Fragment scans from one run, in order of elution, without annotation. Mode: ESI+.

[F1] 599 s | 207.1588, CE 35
- +++ above 30% of base peak: 132.933	145.054	151.019
- ++ 5-30%: 88.999	189.104
- + below 5%: 162.951	166.021

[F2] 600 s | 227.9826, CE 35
- +++ above 30% of base peak: 186.982
- ++ 5-30%: 209.051	210.040
- + below 5%: 191.244

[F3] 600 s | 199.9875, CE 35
- +++ above 30% of base peak: 158.909
- ++ 5-30%: 181.093	182.043	183.005
- + below 5%: 82.977	97.108	163.042

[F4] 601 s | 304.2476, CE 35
- +++ above 30% of base peak: 199.073	262.918
- ++ 5-30%: 111.063	127.997	240.267	245.115	258.065	258.979	260.250	263.815	268.196
- + below 5%: 170.181	179.106	186.226	228.237	230.769	277.087

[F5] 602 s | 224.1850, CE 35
- +++ above 30% of base peak: 182.935	207.063
- ++ 5-30%: 178.028	205.984	208.077

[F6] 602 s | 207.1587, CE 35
- +++ above 30% of base peak: 133.038	145.024	151.010
- ++ 5-30%: 89.031	189.174
- + below 5%: 160.892	190.961

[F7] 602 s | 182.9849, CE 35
- +++ above 30% of base peak: 141.844
- ++ 5-30%: 164.962

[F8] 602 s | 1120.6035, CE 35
- +++ above 30% of base peak: 989.832	1030.736	1062.741
- ++ 5-30%: 790.165	878.130	890.270

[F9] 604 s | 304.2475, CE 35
- +++ above 30% of base peak: 286.839
- ++ 5-30%: 198.906	262.952	285.841
- + below 5%: 160.005	258.011

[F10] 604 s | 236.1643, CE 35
- +++ above 30% of base peak: 166.040
- ++ 5-30%: 151.071

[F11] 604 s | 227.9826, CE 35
- +++ above 30% of base peak: 186.891
- ++ 5-30%: 191.168	209.253	210.174
- + below 5%: 94.997	157.037

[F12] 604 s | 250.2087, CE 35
- +++ above 30% of base peak: 173.067	174.001	208.951	232.106
- ++ 5-30%: 114.963	116.053	116.867	134.880	136.026	180.179	191.093	194.077	203.885	207.960	226.875	232.944	234.070
- + below 5%: 117.855	137.978	192.198	206.759	222.204

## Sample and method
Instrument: LTQ-FT (Thermo Fisher Scientific)
Sample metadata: blank injection
Title: LC-MS analysis of parsley
